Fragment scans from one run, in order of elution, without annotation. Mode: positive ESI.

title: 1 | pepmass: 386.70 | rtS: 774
|Peak m/z|Relative intensity|
|:---|:---|
|137.9794|15|
|169.9941|62|
|188.0239|96|
|189.0830|16|
|199.0502|9|
|204.9518|67|
|227.1523|14|
|354.3383|67|
|370.3962|100|
|377.3704|21|

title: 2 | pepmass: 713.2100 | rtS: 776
|Peak m/z|Relative intensity|
|:---|:---|
|262.0490|5|
|382.6647|2|
|387.0848|2|
|423.1508|36|
|506.1472|13|
|648.7180|12|
|649.3289|100|
|681.5038|3|
|695.2634|4|

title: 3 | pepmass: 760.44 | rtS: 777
|Peak m/z|Relative intensity|
|:---|:---|
|335.2161|9|
|502.3905|3|
|519.7882|15|
|520.3948|49|
|619.2614|4|
|713.1589|3|
|714.1204|28|
|715.0245|11|
|727.5002|9|
|728.4553|100|

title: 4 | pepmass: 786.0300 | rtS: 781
|Peak m/z|Relative intensity|
|:---|:---|
|360.2582|19|
|527.2296|2|
|545.0861|46|
|546.1074|9|
|713.3879|3|
|753.4340|100|
|754.5841|17|
|767.4735|7|

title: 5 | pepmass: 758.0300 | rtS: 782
|Peak m/z|Relative intensity|
|:---|:---|
|360.1456|6|
|545.3143|29|
|649.2226|14|
|712.4165|9|
|713.0177|100|
|722.4752|6|
|725.4968|63|
|726.4999|24|
|739.3391|8|
|740.3069|6|

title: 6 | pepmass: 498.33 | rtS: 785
|Peak m/z|Relative intensity|
|:---|:---|
|160.0893|6|
|339.1977|16|
|341.0869|22|
|369.1818|100|
|466.3890|2|

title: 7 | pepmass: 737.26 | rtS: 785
|Peak m/z|Relative intensity|
|:---|:---|
|671.5417|25|
|672.3911|100|
|673.4031|25|

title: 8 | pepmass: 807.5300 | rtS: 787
|Peak m/z|Relative intensity|
|:---|:---|
|547.4117|52|
|676.3677|59|
|677.3368|20|
|690.4434|59|
|691.4316|20|
|734.6896|20|
|735.5145|100|
|736.4155|40|
|749.4757|78|
|750.4519|42|

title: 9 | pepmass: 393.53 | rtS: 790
|Peak m/z|Relative intensity|
|:---|:---|
|114.0023|25|
|170.1289|62|
|187.9995|100|
|204.9853|57|
|361.1846|72|
|361.8451|25|
|368.2260|22|
|377.1875|99|
|377.7982|41|
|384.3466|21|

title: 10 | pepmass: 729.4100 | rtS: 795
|Peak m/z|Relative intensity|
|:---|:---|
|303.3224|22|
|437.3892|8|
|544.0662|7|
|578.3494|8|
|613.5797|9|
|667.8163|8|
|696.3760|100|
|697.3030|31|
|710.2534|8|
|713.4152|12|

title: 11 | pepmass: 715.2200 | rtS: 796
|Peak m/z|Relative intensity|
|:---|:---|
|262.0575|3|
|263.0227|2|
|423.1107|13|
|424.1126|21|
|507.1186|3|
|649.1535|10|
|650.1466|100|
|651.3086|5|

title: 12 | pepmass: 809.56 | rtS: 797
|Peak m/z|Relative intensity|
|:---|:---|
|548.4698|19|
|677.4215|37|
|691.4390|48|
|692.4417|21|
|736.4193|82|
|737.4470|22|
|749.6185|26|
|750.4944|100|
|751.4553|40|
|776.5503|21|

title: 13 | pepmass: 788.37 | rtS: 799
|Peak m/z|Relative intensity|
|:---|:---|
|376.2014|9|
|546.3174|11|
|547.1853|23|
|560.2233|21|
|561.1825|45|
|650.1274|12|
|713.2880|14|
|714.1138|67|
|755.3822|100|
|756.4941|20|

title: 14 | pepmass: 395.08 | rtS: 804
|Peak m/z|Relative intensity|
|:---|:---|
|170.0907|38|
|171.0765|13|
|187.9943|26|
|189.0034|18|
|190.1046|24|
|204.9440|14|
|207.0462|12|
|362.3505|68|
|378.3724|100|
|385.4673|11|

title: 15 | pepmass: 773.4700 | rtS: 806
|Peak m/z|Relative intensity|
|:---|:---|
|361.1148|6|
|374.1155|6|
|545.0903|9|
|546.1224|20|
|559.2346|23|
|560.1613|50|
|561.2773|12|
|739.8619|20|
|740.4657|100|
|741.4332|67|

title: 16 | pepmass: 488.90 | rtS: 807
|Peak m/z|Relative intensity|
|:---|:---|
|169.1389|65|
|268.3051|37|
|341.3091|32|
|364.3140|66|
|373.2865|100|
|395.1233|54|
|424.2933|36|
|459.2982|93|
|460.6794|57|
|470.2243|68|

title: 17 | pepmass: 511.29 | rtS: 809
|Peak m/z|Relative intensity|
|:---|:---|
|164.9271|3|
|183.0203|23|
|335.1270|50|
|361.1439|100|
|362.2842|2|
|451.2267|8|
|474.4396|3|
|493.2156|8|

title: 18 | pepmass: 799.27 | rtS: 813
|Peak m/z|Relative intensity|
|:---|:---|
|374.1753|16|
|559.2597|80|
|667.1552|2|
|734.4127|4|
|763.6306|3|
|767.4138|100|
|780.3593|3|
|781.2728|3|

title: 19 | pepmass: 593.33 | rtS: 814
|Peak m/z|Relative intensity|
|:---|:---|
|207.0707|15|
|208.0413|6|
|225.0782|13|
|341.1241|20|
|369.2745|100|
|388.2220|11|
|389.1403|4|
|434.1066|3|
|466.2272|16|
|575.0057|2|

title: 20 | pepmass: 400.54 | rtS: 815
|Peak m/z|Relative intensity|
|:---|:---|
|114.0029|7|
|138.0663|15|
|170.1371|57|
|187.9821|61|
|189.0573|9|
|205.0781|33|
|241.0031|17|
|298.8342|4|
|368.3808|100|
|391.2605|8|

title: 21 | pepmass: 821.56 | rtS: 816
|Peak m/z|Relative intensity|
|:---|:---|
|549.4349|11|
|561.5128|10|
|581.2462|12|
|690.4025|64|
|691.4321|21|
|715.4210|9|
|748.6597|15|
|749.4567|100|
|750.4226|42|
|789.5175|8|

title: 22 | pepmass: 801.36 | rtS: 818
|Peak m/z|Relative intensity|
|:---|:---|
|374.1307|8|
|375.0537|6|
|559.2996|35|
|560.2179|64|
|561.1907|13|
|767.7188|10|
|768.4773|100|
|769.4668|25|

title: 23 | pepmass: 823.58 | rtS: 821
|Peak m/z|Relative intensity|
|:---|:---|
|550.3550|10|
|562.5052|9|
|690.4103|10|
|691.4566|49|
|692.4786|15|
|749.4244|24|
|750.4037|100|
|751.4755|31|
|752.5431|9|
|790.4481|9|

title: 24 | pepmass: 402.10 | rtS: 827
|Peak m/z|Relative intensity|
|:---|:---|
|170.0582|46|
|171.2100|17|
|187.9978|32|
|189.0049|22|
|189.9903|21|
|207.0691|13|
|240.9996|16|
|368.6656|14|
|369.3328|100|
|392.3165|14|

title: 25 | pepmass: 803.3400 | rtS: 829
|Peak m/z|Relative intensity|
|:---|:---|
|375.1132|2|
|376.1125|5|
|377.1176|3|
|560.3217|15|
|561.2089|31|
|562.1869|44|
|563.3741|3|
|768.4563|2|
|770.3763|100|
|771.4480|8|

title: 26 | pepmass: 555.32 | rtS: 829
|Peak m/z|Relative intensity|
|:---|:---|
|457.2295|56|
|467.3334|41|
|483.3640|47|
|523.5031|100|
|527.3785|97|
|528.2126|37|
|537.1959|78|
|540.9781|49|
|545.5113|49|
|546.1249|92|

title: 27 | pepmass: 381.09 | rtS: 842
|Peak m/z|Relative intensity|
|:---|:---|
|198.9040|16|
|200.9318|13|
|243.0891|21|
|268.9016|15|
|284.3490|36|
|333.0920|28|
|344.3497|26|
|349.2090|23|
|362.3003|100|
|363.3426|48|

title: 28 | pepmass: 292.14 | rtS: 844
|Peak m/z|Relative intensity|
|:---|:---|
|186.1312|2|
|208.1675|9|
|219.1584|100|
|232.1362|2|
|256.2499|2|
|260.1924|14|
|274.1566|13|

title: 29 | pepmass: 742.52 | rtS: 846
|Peak m/z|Relative intensity|
|:---|:---|
|380.3277|8|
|421.2365|31|
|501.2365|11|
|621.4214|36|
|639.4181|8|
|655.3906|10|
|680.4197|17|
|709.5031|11|
|724.4557|100|
|725.5151|8|

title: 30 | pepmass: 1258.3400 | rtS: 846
|Peak m/z|Relative intensity|
|:---|:---|
|956.1830|5|
|1055.4093|5|
|1071.4847|22|
|1072.4977|67|
|1073.4065|100|
|1074.3463|19|
|1140.1555|7|
|1141.2064|5|
|1239.0261|6|
|1240.4019|12|

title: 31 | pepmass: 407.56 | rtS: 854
|Peak m/z|Relative intensity|
|:---|:---|
|138.0828|11|
|170.1712|49|
|188.0812|85|
|188.9469|9|
|204.8895|45|
|254.9791|15|
|305.3762|8|
|375.3811|100|
|390.8639|9|
|398.3903|20|

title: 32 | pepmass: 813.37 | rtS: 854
|Peak m/z|Relative intensity|
|:---|:---|
|356.4291|3|
|374.0110|10|
|528.3334|5|
|559.2379|51|
|688.2914|2|
|721.3415|3|
|781.4369|100|
|794.7587|5|

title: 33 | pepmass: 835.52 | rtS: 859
|Peak m/z|Relative intensity|
|:---|:---|
|549.2653|17|
|575.3688|15|
|581.4159|11|
|704.4537|71|
|705.4907|33|
|722.2871|14|
|762.8877|40|
|763.4888|100|
|764.5623|52|
|803.5138|13|

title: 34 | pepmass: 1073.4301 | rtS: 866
|Peak m/z|Relative intensity|
|:---|:---|
|942.2037|35|
|955.2134|22|
|956.2422|51|
|985.4043|34|
|1011.2848|31|
|1028.3148|48|
|1029.3197|100|
|1054.3342|52|
|1055.3280|87|
|1056.4453|24|

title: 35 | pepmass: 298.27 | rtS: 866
|Peak m/z|Relative intensity|
|:---|:---|
|90.9276|6|
|92.9118|12|
|107.0177|3|
|117.0048|5|
|134.9364|100|
|150.9463|26|
|155.9841|3|
|166.9662|8|
|168.9196|9|
|266.2802|16|

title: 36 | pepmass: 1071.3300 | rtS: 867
|Peak m/z|Relative intensity|
|:---|:---|
|896.2496|13|
|910.2772|13|
|940.2239|29|
|954.2062|39|
|958.1063|12|
|972.2415|12|
|983.3135|33|
|1009.2135|19|
|1027.3210|100|
|1053.3367|99|

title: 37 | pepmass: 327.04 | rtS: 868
|Peak m/z|Relative intensity|
|:---|:---|
|116.8808|6|
|148.9723|8|
|165.0133|9|
|235.0327|6|
|250.8179|30|
|255.1087|14|
|273.2335|93|
|289.2328|12|
|291.2964|47|
|309.0000|100|

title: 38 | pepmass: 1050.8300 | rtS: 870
|Peak m/z|Relative intensity|
|:---|:---|
|458.0951|30|
|653.5547|27|
|754.1479|28|
|806.0920|23|
|808.5945|25|
|1019.3352|24|
|1032.5687|100|
|1033.3434|23|
|1034.5137|26|
|1035.8927|30|

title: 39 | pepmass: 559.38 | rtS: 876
|Peak m/z|Relative intensity|
|:---|:---|
|198.9865|11|
|210.8973|4|
|229.0460|5|
|253.1879|4|
|270.9256|100|
|272.0161|6|
|364.3422|7|
|527.2610|5|
|539.2455|7|
|541.3008|11|

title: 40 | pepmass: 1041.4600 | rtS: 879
|Peak m/z|Relative intensity|
|:---|:---|
|685.3149|15|
|703.3849|16|
|866.3079|29|
|910.2892|63|
|928.2526|23|
|953.3840|33|
|979.3873|20|
|997.3596|100|
|1023.3766|94|
|1024.4391|15|

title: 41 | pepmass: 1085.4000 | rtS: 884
|Peak m/z|Relative intensity|
|:---|:---|
|685.3331|15|
|703.3928|14|
|732.2235|13|
|910.2460|21|
|954.2065|67|
|972.2098|18|
|997.2975|35|
|1023.3658|17|
|1041.3291|100|
|1067.3147|82|

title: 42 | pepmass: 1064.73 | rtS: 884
|Peak m/z|Relative intensity|
|:---|:---|
|653.3288|15|
|654.3076|14|
|754.1464|21|
|820.3379|14|
|837.4172|20|
|839.4529|15|
|1020.6306|15|
|1045.1742|25|
|1046.4518|39|
|1047.4789|100|

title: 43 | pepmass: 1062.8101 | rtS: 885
|Peak m/z|Relative intensity|
|:---|:---|
|530.3162|30|
|653.2040|42|
|697.2565|25|
|754.4996|28|
|819.7252|23|
|931.2682|30|
|933.4562|80|
|1018.4376|35|
|1044.2965|43|
|1045.3562|100|

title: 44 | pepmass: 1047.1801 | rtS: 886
|Peak m/z|Relative intensity|
|:---|:---|
|437.0074|19|
|477.9232|36|
|479.0316|42|
|610.0219|13|
|837.9569|14|
|876.2391|45|
|877.1259|100|
|878.2113|14|
|1028.0709|86|
|1029.0668|19|

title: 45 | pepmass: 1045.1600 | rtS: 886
|Peak m/z|Relative intensity|
|:---|:---|
|869.2798|13|
|876.0439|14|
|913.3293|56|
|914.1488|15|
|931.3197|19|
|956.4065|26|
|1000.3258|100|
|1001.4126|28|
|1026.3885|74|
|1027.4583|47|

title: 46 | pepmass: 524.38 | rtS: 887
|Peak m/z|Relative intensity|
|:---|:---|
|242.0260|80|
|243.1660|28|
|244.0253|100|
|375.3000|31|
|437.0789|31|
|501.0475|12|
|506.4293|13|
|509.7817|41|
|514.5599|15|
|515.2769|14|

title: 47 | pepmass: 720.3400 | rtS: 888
|Peak m/z|Relative intensity|
|:---|:---|
|563.3395|13|
|581.2885|63|
|599.2916|100|
|684.1891|4|
|701.6476|4|
|702.2551|30|

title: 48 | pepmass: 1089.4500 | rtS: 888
|Peak m/z|Relative intensity|
|:---|:---|
|913.3375|16|
|957.2607|56|
|958.2272|12|
|975.2755|17|
|1000.3336|29|
|1026.4158|17|
|1044.3245|100|
|1045.3746|24|
|1070.3507|90|
|1071.3610|20|

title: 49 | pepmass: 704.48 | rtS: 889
|Peak m/z|Relative intensity|
|:---|:---|
|649.3093|3|
|667.3585|35|
|668.3612|12|
|685.3108|100|
|686.3329|26|

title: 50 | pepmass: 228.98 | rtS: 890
|Peak m/z|Relative intensity|
|:---|:---|
|74.0371|13|
|104.8844|34|
|140.0597|14|
|143.1120|17|
|148.1845|14|
|150.9969|100|
|158.8892|28|
|184.1691|6|
|201.1240|12|
|211.1895|47|

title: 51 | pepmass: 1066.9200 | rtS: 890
|Peak m/z|Relative intensity|
|:---|:---|
|571.3455|40|
|756.1162|24|
|757.1030|23|
|822.6727|27|
|839.3904|31|
|840.2479|24|
|954.2004|48|
|1047.2938|74|
|1048.3033|100|
|1049.4214|45|

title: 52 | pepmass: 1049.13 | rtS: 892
|Peak m/z|Relative intensity|
|:---|:---|
|437.0118|9|
|480.0649|42|
|481.1262|34|
|563.9454|10|
|610.9648|10|
|611.9794|10|
|878.3051|35|
|879.2297|100|
|1029.5533|9|
|1030.1897|62|

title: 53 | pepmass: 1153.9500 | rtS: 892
|Peak m/z|Relative intensity|
|:---|:---|
|676.3285|19|
|753.4084|23|
|800.5817|14|
|806.3837|12|
|1047.7183|18|
|1109.5452|100|
|1114.3158|11|
|1121.2297|16|
|1130.2720|17|
|1134.5474|13|

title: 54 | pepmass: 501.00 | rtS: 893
|Peak m/z|Relative intensity|
|:---|:---|
|181.1588|22|
|290.8786|29|
|307.1341|21|
|313.3831|25|
|376.9689|37|
|403.0220|100|
|465.8211|32|
|468.5221|30|
|469.5562|36|
|483.4448|65|

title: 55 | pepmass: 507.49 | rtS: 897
|Peak m/z|Relative intensity|
|:---|:---|
|401.2888|43|
|402.2856|8|
|403.1794|3|
|409.2092|13|
|410.3125|7|
|435.2859|100|
|436.4460|12|
|475.2433|18|
|476.2248|4|
|489.2003|4|

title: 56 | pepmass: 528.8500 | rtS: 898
|Peak m/z|Relative intensity|
|:---|:---|
|285.1568|100|
|299.3679|35|
|301.2411|23|
|302.6816|23|
|304.8327|36|
|492.2308|45|
|496.6976|62|
|501.4825|26|
|510.1565|67|
|511.6130|35|

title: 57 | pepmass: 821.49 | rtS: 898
|Peak m/z|Relative intensity|
|:---|:---|
|549.3879|13|
|561.4390|17|
|581.2728|10|
|690.4449|61|
|691.4565|20|
|708.4058|7|
|748.6666|18|
|749.4564|100|
|750.5359|38|
|803.4265|8|

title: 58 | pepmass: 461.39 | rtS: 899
|Peak m/z|Relative intensity|
|:---|:---|
|156.9994|4|
|245.1372|18|
|309.1904|8|
|327.2557|49|
|345.2654|59|
|361.1669|100|
|364.3425|4|
|369.3206|5|
|403.1413|4|
|443.3552|33|

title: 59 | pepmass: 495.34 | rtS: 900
|Peak m/z|Relative intensity|
|:---|:---|
|252.8341|7|
|283.7697|13|
|284.7858|100|
|295.1491|4|
|299.9424|3|
|300.8427|8|
|301.6819|18|
|462.9886|28|
|476.3144|3|
|478.2935|3|

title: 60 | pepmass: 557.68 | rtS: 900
|Peak m/z|Relative intensity|
|:---|:---|
|329.0928|74|
|346.7182|100|
|460.7480|54|
|512.3654|41|
|519.3110|68|
|521.3019|71|
|524.7854|59|
|528.7114|55|
|530.6701|55|
|539.6166|61|

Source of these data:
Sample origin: Hyalidium penicilliforme
MS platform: LTQ Advantage Max spectrometer
Study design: Cyanobacterial strains identified as Hyalidium penicilliforme were profiled by mass spectrometry, apparently for molecular networking.
Method: LTQ Advantage Max
Study: Cyanobacteria, Hyalidium penicilliforme
